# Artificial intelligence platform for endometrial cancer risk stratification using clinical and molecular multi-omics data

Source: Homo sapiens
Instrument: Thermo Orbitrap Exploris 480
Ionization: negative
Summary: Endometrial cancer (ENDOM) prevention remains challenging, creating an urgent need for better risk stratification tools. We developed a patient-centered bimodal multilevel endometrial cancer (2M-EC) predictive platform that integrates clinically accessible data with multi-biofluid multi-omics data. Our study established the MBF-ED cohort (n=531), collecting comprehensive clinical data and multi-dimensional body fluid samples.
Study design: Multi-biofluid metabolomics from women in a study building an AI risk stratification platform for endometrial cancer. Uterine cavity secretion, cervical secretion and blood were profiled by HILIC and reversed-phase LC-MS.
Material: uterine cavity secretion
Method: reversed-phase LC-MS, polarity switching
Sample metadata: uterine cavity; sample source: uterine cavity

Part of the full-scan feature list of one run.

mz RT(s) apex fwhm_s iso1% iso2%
307.191 448 1.0e7 3 19 2
369.174 448 7.1e6 5 24 4
533.143 449 7.6e7 3 26 4
615.146 449 6.0e6 3 27 4
293.161 450 6.2e7 4 15 6
233.103 450 9.8e6 4 5 7
157.123 452 1.3e8 3 11 -
239.126 452 1.1e7 3 12 -
169.123 452 5.7e7 3 11 -
211.113 454 3.5e7 5 17 1
277.181 455 2.3e8 3 19 2
299.163 455 1.1e7 3 17 2
279.196 456 1.7e7 3 17 -
237.126 457 4.0e7 5 10 -
281.152 457 6.0e6 4 13 -
239.165 458 6.7e6 4 14 -
233.155 459 5.6e7 4 17 1
368.976 460 2.0e7 4 7 -
391.285 465 9.8e6 3 25 4
613.109 465 8.3e6 9 25 4
309.207 465 6.9e6 4 18 -
285.207 469 1.2e7 3 17 2
116.929 469 7.2e6 24 - -
183.139 470 1.8e7 3 12 -
171.139 473 5.4e8 3 11 -
253.142 473 2.0e7 3 13 -
225.128 473 1.5e7 3 17 -
365.267 473 6.7e6 3 19 -
195.139 473 6.6e6 3 13 -
269.212 474 6.3e6 10 17 -
100.934 475 2.2e7 58 - -
115.921 475 1.3e7 35 - -
116.928 475 8.3e6 11 - -
271.228 475 2.8e7 6 18 2
498.263 475 5.9e6 3 25 -
429.301 476 3.0e7 4 32 -
431.317 477 1.0e7 5 29 3
526.315 477 1.1e7 3 24 5
452.278 477 1.0e7 4 23 4
279.233 478 1.3e7 4 20 2
283.191 478 6.0e6 13 19 -
418.973 479 6.2e6 4 9 -
1169.761 480 7.1e6 4 63 24
146.966 481 1.6e7 45 - -
1125.735 481 1.2e7 4 59 23
311.223 482 3.4e7 3 19 2
1081.709 483 2.3e7 3 55 20
295.228 483 1.1e7 5 20 2
291.196 483 6.1e6 3 20 -
1037.683 484 3.2e7 3 56 20
478.294 484 1.5e7 6 - -
552.331 484 1.4e7 6 29 6
498.930 485 4.1e7 4 10 4
250.145 485 3.8e7 3 15 2
626.346 485 2.0e7 4 37 8
552.309 485 1.5e7 4 34 6
993.657 486 4.1e7 4 53 18
115.921 486 1.0e7 5 - -
165.041 487 1.2e7 3 4 8
949.631 487 5.3e7 3 52 16
579.349 487 7.4e6 3 20 -
197.155 488 2.2e7 3 15 -
115.921 489 1.0e7 3 - -
295.122 489 6.7e6 3 16 8
279.091 489 5.8e6 3 - -
905.605 489 6.1e7 4 49 15
450.262 489 2.7e7 3 21 5
337.133 489 6.3e6 4 19 9
524.278 490 1.2e8 4 30 6
602.346 490 6.9e7 3 32 8
528.309 490 6.0e7 3 28 5
319.228 490 1.1e7 4 18 -
588.330 490 6.9e6 3 34 -
605.321 490 6.3e6 3 31 7
861.578 491 7.0e7 3 44 14
297.243 491 1.9e7 4 20 2
185.155 492 2.3e7 3 11 -
116.928 492 8.2e6 5 - -
817.552 493 6.6e7 4 45 12
578.346 493 1.4e8 4 31 7
504.309 493 1.3e8 4 27 5
279.233 493 1.4e7 5 21 -
564.330 493 1.3e7 5 29 6
581.321 493 1.1e7 5 28 -
530.895 494 1.6e7 4 9 33
378.241 494 1.5e7 5 20 3
500.278 495 2.9e8 4 28 5
773.526 495 6.8e7 3 43 13
303.233 495 1.2e7 4 24 -
303.025 495 8.1e6 3 17 -
1019.609 495 6.6e6 3 60 24
205.160 495 2.9e8 3 15 1
528.273 495 1.5e7 3 27 5
468.970 495 6.2e6 4 - -
255.233 496 2.9e7 4 17 -
146.966 496 2.8e7 4 - -
449.254 496 9.4e6 5 - -
729.500 497 5.9e7 3 39 10
277.166 497 5.9e8 3 13 6
233.103 497 2.0e7 3 7 8
